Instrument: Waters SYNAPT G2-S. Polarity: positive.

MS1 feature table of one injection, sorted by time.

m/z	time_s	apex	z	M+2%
397.834	803	5.3e2	-	-
279.216	804	3.0e3	-	-
381.260	804	1.9e3	1	-
851.563	804	1.8e3	-	-
441.298	804	1.5e3	-	-
818.592	804	1.3e3	-	-
874.670	804	1.3e3	1	-
769.591	804	1.2e3	-	-
483.179	804	1.2e3	-	-
313.276	804	1.1e3	-	-
469.329	804	1.1e3	-	-
617.511	804	1.0e3	-	-
844.599	804	1.0e3	-	-
730.575	804	1.0e3	-	-
754.577	804	9.9e2	1	-
693.416	804	9.6e2	-	-
219.211	804	9.3e2	-	-
435.219	804	8.8e2	-	-
773.625	804	8.7e2	-	-
797.508	804	7.3e2	-	-
452.236	804	7.0e2	-	-
497.854	804	5.3e2	-	-
136.087	805	2.2e3	-	-
167.129	805	1.4e3	-	-
146.980	805	1.2e3	-	-
874.560	805	8.1e2	-	-
758.565	805	7.3e2	-	-
843.603	805	5.5e2	-	-
510.344	806	1.0e3	-	-
182.191	806	5.3e2	-	-
155.129	807	5.0e3	-	-
202.108	807	9.0e2	-	-
188.093	807	8.1e2	-	-
948.199	808	6.8e2	-	-
550.628	808	6.4e2	-	-
522.596	809	2.8e3	-	-
194.140	809	1.8e3	-	-
488.331	809	1.2e3	-	-
669.464	809	9.0e2	-	-
109.076	810	1.0e3	-	-
